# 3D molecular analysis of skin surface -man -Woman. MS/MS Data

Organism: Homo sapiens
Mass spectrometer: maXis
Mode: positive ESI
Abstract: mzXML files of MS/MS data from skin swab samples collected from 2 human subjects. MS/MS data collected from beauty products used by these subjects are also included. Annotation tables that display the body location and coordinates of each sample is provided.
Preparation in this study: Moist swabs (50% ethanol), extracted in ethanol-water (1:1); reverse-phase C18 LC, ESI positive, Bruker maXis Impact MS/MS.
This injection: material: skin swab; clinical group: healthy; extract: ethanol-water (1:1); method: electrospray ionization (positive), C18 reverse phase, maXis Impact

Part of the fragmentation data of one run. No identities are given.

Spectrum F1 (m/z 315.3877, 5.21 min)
296.0243 = 10000; 272.0127 = 8751; 267.9032 = 8570; 290.0736 = 8036; 299.2477 = 7855; 252.9317 = 7498; 313.0267 = 6964; 313.2450 = 6430; 224.9391 = 6249; 256.8167 = 5891; 166.0439 = 5357; 293.7895 = 4819; 268.9529 = 3749; 254.0658 = 1785

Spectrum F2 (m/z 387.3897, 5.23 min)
259.1689 = 10000; 341.9342 = 10000; 115.0341 = 9796; 327.2308 = 9387; 315.9412 = 8978; 329.9685 = 8978; 331.1310 = 8978; 279.0077 = 8773; 175.0101 = 8160; 384.7056 = 8160; 189.0424 = 7956; 295.3056 = 7956; 371.2322 = 7956; 114.9146 = 7751

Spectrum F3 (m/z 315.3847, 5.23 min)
135.0013 = 10000; 108.0228 = 9036; 160.9857 = 8066; 192.0334 = 7906; 131.0130 = 7418; 313.1949 = 7097; 138.8710 = 6776; 253.1404 = 6294; 261.9665 = 5806; 253.1848 = 5324; 149.0566 = 5163; 276.8978 = 4839; 254.1831 = 4355; 297.1824 = 3873

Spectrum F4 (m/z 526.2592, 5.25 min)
268.9984 = 10000; 278.9644 = 8676; 477.1557 = 8491; 341.2134 = 8302; 464.0251 = 8302; 319.2034 = 8112; 436.9650 = 8112; 492.2778 = 8112; 524.0084 = 7732; 188.9466 = 7547; 158.9648 = 7168; 347.2383 = 7168; 134.9989 = 6978; 459.1985 = 6978

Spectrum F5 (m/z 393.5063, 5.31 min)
296.2533 = 10000; 236.9485 = 9048; 269.2692 = 8090; 290.2430 = 7775; 266.9234 = 7138; 337.0322 = 7138; 346.1968 = 7138; 300.2912 = 6984; 353.2782 = 6984; 147.1122 = 6190; 349.2357 = 5714; 318.1482 = 5395; 266.9006 = 5238; 134.9988 = 4286

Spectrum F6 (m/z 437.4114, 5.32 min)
209.0662 = 10000; 422.3724 = 9300; 120.0842 = 8595; 347.1267 = 8425; 435.3979 = 7196; 344.0196 = 7019; 306.0876 = 6667; 365.0015 = 6314; 409.0094 = 6314; 351.1198 = 6141; 379.9547 = 6141; 293.9324 = 5964; 368.1445 = 5964; 376.0127 = 5964

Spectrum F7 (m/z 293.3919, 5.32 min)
160.1325 = 10000; 205.9762 = 5664; 161.1371 = 4956; 160.0830 = 4868; 125.0559 = 4248; 189.0149 = 4160; 140.1023 = 4070; 246.8856 = 3716; 273.2169 = 3716; 242.0231 = 3628; 148.0742 = 3362; 275.2214 = 3362; 291.1485 = 3186; 270.9566 = 2920

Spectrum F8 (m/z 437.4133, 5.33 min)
294.2020 = 10000; 225.9128 = 9184; 426.3486 = 8526; 317.1801 = 8200; 308.9594 = 7873; 408.1086 = 7705; 366.1315 = 7215; 382.9901 = 6231; 393.2250 = 6231; 396.8595 = 6231; 393.8329 = 6068; 100.9898 = 5410; 403.8427 = 5410; 281.9767 = 5084

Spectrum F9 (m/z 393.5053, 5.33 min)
198.9269 = 10000; 135.0012 = 9467; 214.0499 = 8393; 269.2627 = 8217; 310.2303 = 8217; 268.2580 = 8037; 302.8898 = 7680; 158.9572 = 7504; 198.9521 = 6967; 335.3066 = 6787; 311.1562 = 5893; 260.9432 = 5361; 361.2288 = 5000; 284.1595 = 3930

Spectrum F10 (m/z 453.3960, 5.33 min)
408.9692 = 10000; 117.0898 = 6984; 140.0647 = 6984; 224.1040 = 6795; 388.9594 = 6225; 349.0052 = 6037; 413.2579 = 6037; 451.2043 = 5848; 325.9397 = 5660; 206.9283 = 4906; 308.9804 = 3775; 324.2319 = 2453; 238.8606 = 1887; 393.9553 = 1887

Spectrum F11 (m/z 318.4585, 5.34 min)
316.3231 = 10000; 300.2809 = 9627; 275.0334 = 8873; 316.1851 = 8686; 106.0814 = 8305; 160.9881 = 8305; 301.1401 = 7360; 278.9776 = 5852; 282.2709 = 5852; 316.2240 = 5661; 316.2841 = 4720

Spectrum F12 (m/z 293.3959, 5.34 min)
160.1321 = 10000; 158.9597 = 4132; 257.1514 = 2999; 201.0796 = 2932; 235.0900 = 2866; 283.1909 = 2799; 239.1252 = 2666; 273.2143 = 2466; 216.8215 = 2399; 142.1233 = 2066; 253.0801 = 1799; 255.8925 = 1533; 102.0866 = 1133

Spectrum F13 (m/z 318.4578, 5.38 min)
316.3212 = 10000; 316.2247 = 3887; 106.0876 = 2971; 130.9993 = 2856; 314.7750 = 2800; 242.0604 = 2515; 316.1879 = 2515; 316.1392 = 2285; 203.0710 = 2172; 277.9086 = 2114; 258.1544 = 1886; 316.7870 = 1886; 147.0037 = 1829; 301.2162 = 1829

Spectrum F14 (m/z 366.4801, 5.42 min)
292.6785 = 10000; 314.9657 = 10000; 364.1621 = 9545; 278.9678 = 9091; 145.0441 = 7727; 107.9670 = 6591; 308.9840 = 5455; 309.0505 = 2273

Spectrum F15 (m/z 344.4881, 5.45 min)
308.2947 = 10000; 278.2871 = 2864; 112.0785 = 2756; 328.3103 = 2756; 290.2804 = 2703; 309.2939 = 2595; 278.3103 = 2542; 271.2454 = 2487; 160.9707 = 2433; 177.1065 = 2433; 141.9551 = 2324; 326.3086 = 2324; 327.3126 = 2271; 135.0291 = 2217

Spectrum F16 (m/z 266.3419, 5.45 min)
184.9557 = 10000; 210.1122 = 9808; 171.0085 = 9430; 84.9928 = 7735; 242.2124 = 6980; 183.0151 = 6036; 165.8850 = 2829

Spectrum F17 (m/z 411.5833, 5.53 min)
193.0521 = 10000; 371.1169 = 9819; 199.1542 = 9259; 106.9171 = 8519; 257.9304 = 8519; 409.9395 = 8519; 321.9678 = 7778; 338.3265 = 7593; 369.0766 = 7593; 261.8922 = 7037; 410.0805 = 6852; 238.2090 = 6296; 325.9683 = 6296; 284.0655 = 5926

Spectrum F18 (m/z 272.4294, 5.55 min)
103.0761 = 10000; 193.9740 = 9836; 257.0079 = 9000; 135.0012 = 6836; 246.0237 = 6333; 262.0244 = 5167

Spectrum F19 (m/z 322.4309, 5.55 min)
279.0642 = 10000; 293.0429 = 8689; 201.9667 = 8525; 305.2564 = 6066; 230.9381 = 5574; 263.0820 = 5410; 187.0505 = 5246; 282.0137 = 3934; 306.9779 = 820

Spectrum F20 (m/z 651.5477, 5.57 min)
337.1011 = 10000; 606.9524 = 3210; 368.9892 = 2578; 235.8475 = 2421; 523.0162 = 2211; 543.9218 = 2211; 338.1079 = 2106; 341.0666 = 2000; 649.3108 = 2000; 579.5423 = 1947; 607.9528 = 1947; 146.1077 = 1895; 214.9186 = 1842; 283.9754 = 1842

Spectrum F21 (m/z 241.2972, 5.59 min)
114.1013 = 10000; 173.0728 = 9415; 180.1300 = 9415; 212.1446 = 9215; 193.1601 = 8631; 223.1965 = 8631; 239.0792 = 8631; 211.1170 = 7454; 239.1100 = 7454; 179.1806 = 7254; 159.1581 = 5096; 114.9552 = 1764

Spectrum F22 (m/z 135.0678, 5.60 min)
133.0749 = 10000; 116.0522 = 1250; 133.1053 = 1065; 122.0899 = 1042; 119.0552 = 1019; 121.0872 = 1019; 118.0499 = 903; 119.0704 = 903; 132.0674 = 810; 115.9943 = 787; 130.9538 = 671; 118.1278 = 440; 133.1466 = 208

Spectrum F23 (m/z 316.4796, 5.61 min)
134.9989 = 10000; 216.1131 = 8404; 281.2589 = 8137; 197.0119 = 7733; 271.8845 = 7603; 158.9647 = 7336; 176.0144 = 6935; 263.1561 = 6935; 180.1470 = 6801; 296.2921 = 6801; 255.9499 = 6668; 274.1563 = 6267; 196.9729 = 5733; 257.1131 = 5733

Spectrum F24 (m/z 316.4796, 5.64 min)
258.2981 = 10000; 154.1968 = 7970; 218.0480 = 7503; 266.1860 = 7503; 313.9141 = 7503; 246.0641 = 7347; 296.2913 = 7191; 223.0631 = 6407; 211.2007 = 5940; 211.0099 = 5784; 216.7512 = 5784; 254.8623 = 5628; 226.9038 = 5470; 141.8530 = 5314

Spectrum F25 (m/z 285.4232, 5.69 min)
158.9650 = 10000; 220.0656 = 10000; 143.1049 = 9774; 237.1787 = 9314; 244.9857 = 9314; 265.1389 = 8635; 265.2458 = 7497; 184.9665 = 7044; 217.0827 = 7044; 241.2163 = 6362; 234.0055 = 2954

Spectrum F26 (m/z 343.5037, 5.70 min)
282.2804 = 10000; 326.3117 = 4033; 283.2750 = 3791; 255.2281 = 3147; 240.2376 = 3064; 284.9756 = 2178; 98.9765 = 2098; 328.0558 = 1613; 231.8039 = 1452; 213.9280 = 887; 282.3181 = 726; 300.8747 = 726

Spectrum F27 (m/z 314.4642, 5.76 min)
296.2976 = 10000; 242.1472 = 5479; 253.9040 = 5239; 289.8905 = 4644; 230.8897 = 4167; 263.7343 = 3928; 297.3162 = 3691; 264.8730 = 3572; 171.0917 = 3215; 247.0172 = 1786; 256.7688 = 1666; 198.1056 = 1428; 153.0870 = 714

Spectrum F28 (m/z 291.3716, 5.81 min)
273.2166 = 10000; 110.1008 = 5244; 231.0834 = 4753; 249.8902 = 4753; 182.9828 = 4426; 140.1779 = 4180; 111.9732 = 4099; 142.1139 = 4099; 146.1173 = 4099; 99.0813 = 4016; 289.2097 = 4016; 289.1225 = 3936; 105.0716 = 3770; 160.1379 = 3442

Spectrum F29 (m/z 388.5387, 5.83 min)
349.9393 = 10000; 303.1118 = 9823; 331.1368 = 8892; 269.2576 = 7779; 224.1519 = 7598; 269.2392 = 7225; 310.2517 = 6853; 335.9376 = 6853; 315.1390 = 6485; 384.0231 = 6113; 269.2470 = 5186; 256.9634 = 3520; 312.9105 = 926

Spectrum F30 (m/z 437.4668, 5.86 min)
166.9426 = 10000; 361.9709 = 10000; 405.9614 = 9801; 376.9669 = 9596; 338.0929 = 7996; 264.9866 = 7598; 355.0463 = 7598; 376.9167 = 3401

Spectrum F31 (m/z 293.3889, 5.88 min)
160.1324 = 10000; 291.2237 = 6637; 126.8986 = 4753; 249.1768 = 4753; 239.1532 = 4180; 273.2167 = 4180; 218.1335 = 4016; 250.9735 = 3688; 291.1286 = 3280; 161.1273 = 3196; 269.9753 = 3116; 209.9363 = 2950; 206.9859 = 2704; 145.0178 = 2540

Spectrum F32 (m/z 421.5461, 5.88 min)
363.3351 = 10000; 296.2968 = 7167; 340.0092 = 7016; 229.9264 = 6866; 419.7314 = 6715; 375.9130 = 6564; 380.2191 = 6419; 319.9649 = 5820; 230.9503 = 5521; 261.0978 = 5521; 362.9029 = 5521; 323.2335 = 5075; 356.3484 = 5075; 307.9115 = 4925

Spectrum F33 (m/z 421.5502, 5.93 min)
303.2123 = 10000; 336.0252 = 10000; 297.2924 = 9412; 172.0196 = 8433; 301.9455 = 8433; 384.1908 = 8235; 419.1201 = 8235; 406.9522 = 8038; 327.2274 = 7647; 331.1408 = 7449; 185.9501 = 7256; 337.0107 = 7256; 285.1367 = 7059; 419.3890 = 6471

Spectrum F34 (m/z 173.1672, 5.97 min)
141.0484 = 10000; 156.9691 = 9124; 131.9324 = 8420; 142.8358 = 7720; 171.0526 = 7368; 82.0542 = 7192; 159.0877 = 7016; 112.9543 = 6668; 147.0978 = 6316

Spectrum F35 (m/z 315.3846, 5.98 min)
277.1594 = 10000; 135.0018 = 9556; 199.0701 = 9333; 299.3094 = 9111; 313.2054 = 9111; 175.0258 = 8889; 280.2953 = 8889; 313.6675 = 8667; 161.9136 = 8444; 313.2764 = 8222; 280.7186 = 7778; 258.2758 = 6889; 283.9517 = 4444; 260.9465 = 4000

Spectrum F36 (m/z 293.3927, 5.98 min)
160.1339 = 10000; 94.0257 = 3750; 135.0752 = 3096; 259.9767 = 2976; 98.0936 = 2380; 161.0538 = 2142; 161.1347 = 2024; 233.0292 = 1846

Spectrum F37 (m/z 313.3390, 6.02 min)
149.0542 = 10000; 255.1643 = 9614; 253.9579 = 8848; 225.1778 = 8271; 311.1986 = 8271; 137.0248 = 7886; 245.0603 = 7690; 311.2583 = 7114; 91.0514 = 6924; 131.0085 = 6729; 272.0224 = 6348; 274.1796 = 6348; 175.1281 = 5190; 232.9017 = 5000

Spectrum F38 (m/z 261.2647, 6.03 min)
259.1229 = 10000; 135.0013 = 7798; 221.0673 = 7286; 257.3207 = 6270; 141.8152 = 4746; 180.0633 = 1864; 259.1657 = 1525

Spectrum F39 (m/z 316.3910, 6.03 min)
188.9686 = 10000; 277.2225 = 9582; 314.2388 = 9582; 298.3018 = 8335; 225.2614 = 7084; 224.9450 = 6251; 299.1134 = 6042; 78.9958 = 5000; 190.1987 = 3751; 293.0498 = 3751; 299.9399 = 3542; 273.1131 = 2500; 109.8963 = 2084

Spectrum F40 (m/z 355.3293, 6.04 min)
142.9357 = 10000; 135.0021 = 9343; 121.1068 = 8686; 321.3112 = 8520; 335.2263 = 7869; 227.0476 = 7211; 247.0076 = 7046; 338.3397 = 6886; 217.1468 = 6720; 331.1910 = 6554; 313.1851 = 6229; 168.9717 = 5903; 353.6710 = 5903; 280.9919 = 5572

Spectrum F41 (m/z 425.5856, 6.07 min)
322.3089 = 10000; 423.9691 = 2500; 261.0461 = 1781; 325.3150 = 1747; 226.9488 = 1713; 183.1496 = 1541; 341.2354 = 1541; 343.2231 = 1541; 385.1896 = 1541; 397.1967 = 1541; 376.9511 = 1506; 149.1270 = 1438; 322.3538 = 1438; 355.1393 = 1438

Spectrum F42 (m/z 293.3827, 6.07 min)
160.1314 = 10000; 251.1908 = 4307; 173.1252 = 3308; 122.0635 = 3230; 139.1103 = 3230; 251.1624 = 3154; 273.2180 = 3076; 142.1210 = 2922; 291.2193 = 2769

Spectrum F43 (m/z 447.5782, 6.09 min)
220.0568 = 10000; 354.9450 = 9200; 421.9602 = 9200; 362.9904 = 8998; 365.1465 = 8998; 445.2399 = 8998; 388.9796 = 8401; 445.3159 = 8401; 385.1119 = 7201; 382.9594 = 6999; 225.1421 = 6801; 369.1384 = 6801; 400.2804 = 5202; 408.1735 = 3601

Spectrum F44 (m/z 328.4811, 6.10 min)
285.2726 = 10000; 310.3150 = 9570; 268.2682 = 8281; 286.2871 = 5483; 243.9963 = 5269; 268.8812 = 3872; 267.2686 = 3765; 252.1886 = 3547; 311.3111 = 3440; 307.1438 = 2581; 271.1635 = 1827; 280.2990 = 1613; 236.7304 = 1505; 309.9995 = 1290

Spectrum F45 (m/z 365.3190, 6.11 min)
149.0592 = 10000; 309.0158 = 9289; 232.0554 = 9108; 302.9561 = 8216; 306.9416 = 7498; 110.1197 = 7143; 176.9689 = 7143; 189.8944 = 7143; 279.0877 = 6606; 199.0395 = 6432; 144.9364 = 6251; 236.0921 = 6251; 262.8628 = 6251; 276.9577 = 6251

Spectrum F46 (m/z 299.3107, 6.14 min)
239.2363 = 10000; 243.1795 = 8595; 252.9824 = 8067; 86.9947 = 7546; 261.8958 = 7018; 265.9851 = 6666; 282.2746 = 6666; 257.2419 = 6141; 240.2437 = 5966; 213.0674 = 2983

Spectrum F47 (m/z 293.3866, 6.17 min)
160.1314 = 10000; 234.0904 = 6294; 274.2090 = 4907; 162.0553 = 4353; 273.2167 = 3982; 118.9900 = 3796; 161.1359 = 3704; 174.9916 = 3611; 291.1588 = 3425; 230.9863 = 3333; 233.0686 = 3147; 258.9382 = 2871; 203.1050 = 2314; 291.1146 = 2037

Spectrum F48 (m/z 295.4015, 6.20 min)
293.2399 = 10000; 277.2125 = 2529; 191.9453 = 2089; 293.0975 = 2089; 255.2756 = 2008; 231.9916 = 1847; 92.0967 = 1807; 98.0936 = 1807; 213.0527 = 1768; 160.1338 = 1687; 239.2423 = 1687; 210.9263 = 1486; 293.1690 = 1486; 293.1997 = 1366

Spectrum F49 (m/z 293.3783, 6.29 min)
183.9503 = 10000; 277.2150 = 8158; 160.1392 = 7237; 281.2323 = 7106; 140.1077 = 6839; 237.0406 = 6316; 142.1195 = 5921; 226.9532 = 5921; 286.7989 = 5526; 291.2166 = 5526; 205.9964 = 5261; 291.1570 = 5261; 160.1342 = 5131; 117.8878 = 3945

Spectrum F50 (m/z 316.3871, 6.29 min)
108.9202 = 10000; 237.9852 = 8243; 222.2226 = 6491; 293.0089 = 5962; 314.3379 = 5610; 313.3646 = 877

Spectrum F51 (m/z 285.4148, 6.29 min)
91.0248 = 10000; 268.1865 = 10000; 193.9934 = 9800; 283.1644 = 9800; 245.0011 = 8799; 181.0258 = 8599; 108.0125 = 7202; 241.8500 = 5801; 206.9886 = 4800

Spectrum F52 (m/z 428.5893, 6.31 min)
309.2800 = 10000; 217.9160 = 2179; 294.9434 = 2098; 310.2763 = 2098; 348.2625 = 1815; 279.1707 = 1694; 384.8618 = 1694; 364.9867 = 1654; 314.1753 = 1613; 401.2601 = 1533; 426.2216 = 1533; 395.4104 = 1492; 381.4149 = 1372; 362.9482 = 1291

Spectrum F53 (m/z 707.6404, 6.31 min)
365.1357 = 10000; 366.1384 = 3503; 367.1300 = 1447; 135.0045 = 1161; 315.9660 = 917; 258.9576 = 876; 146.0932 = 794; 475.0197 = 754; 181.0365 = 733; 571.8983 = 733; 263.9768 = 693; 435.1120 = 672; 400.9453 = 631; 245.0447 = 611

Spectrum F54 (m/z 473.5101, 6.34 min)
135.0013 = 10000; 184.8826 = 9804; 190.1467 = 8844; 349.0354 = 8844; 104.0624 = 8078; 279.8964 = 7117; 360.0428 = 7117; 228.2037 = 6922; 355.2262 = 6922; 245.1476 = 6732; 270.9865 = 6732; 309.2746 = 6732; 443.2435 = 6732; 413.0077 = 6536

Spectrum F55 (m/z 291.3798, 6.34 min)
160.1303 = 10000; 248.8973 = 7720; 142.1289 = 6201; 258.8648 = 5947; 256.8135 = 5444; 133.0617 = 5317; 289.1196 = 5317; 157.0964 = 5063; 259.0409 = 4937; 161.1347 = 4683; 211.9796 = 4683; 289.1625 = 4683; 250.8379 = 4558; 274.2093 = 4558

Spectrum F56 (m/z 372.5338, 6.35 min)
284.2719 = 10000; 123.1321 = 7714; 123.1167 = 7576; 291.8112 = 6858; 144.0728 = 6716; 322.2075 = 6716; 311.2969 = 6575; 283.2631 = 6430; 221.0348 = 6288; 173.0755 = 6147; 268.2680 = 5860; 370.2171 = 5860; 310.3070 = 5573; 311.9819 = 5287

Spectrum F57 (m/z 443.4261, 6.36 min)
376.9629 = 10000; 441.2599 = 9799; 313.2062 = 9406; 441.2181 = 9406; 311.2057 = 9214; 91.9612 = 7646; 353.0243 = 7450; 264.9638 = 7057; 247.0642 = 6467; 363.2401 = 6271; 365.9529 = 6271; 323.2227 = 5686; 387.1136 = 5293; 115.0064 = 3921

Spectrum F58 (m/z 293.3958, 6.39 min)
160.1369 = 10000; 131.0677 = 6303; 231.1438 = 5100; 226.9489 = 4800; 102.0927 = 4703; 161.1347 = 4402; 291.2275 = 4402; 291.1850 = 4202; 125.8718 = 4001; 173.1330 = 3901; 277.2191 = 3701; 253.8723 = 3601; 273.2183 = 2600; 231.7431 = 1901

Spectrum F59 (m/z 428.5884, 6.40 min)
226.9471 = 10000; 309.2764 = 8191; 158.9699 = 6867; 304.3359 = 6265; 426.3777 = 6145; 99.0458 = 5904; 310.2807 = 5299; 281.9269 = 4938; 360.1295 = 4818; 114.0609 = 4457; 264.1126 = 4096; 366.3032 = 3975; 426.1353 = 3975; 369.2758 = 3735

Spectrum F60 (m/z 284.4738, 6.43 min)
143.1026 = 10000; 181.1572 = 8863; 245.1478 = 7731; 121.0130 = 7274; 268.2944 = 6594
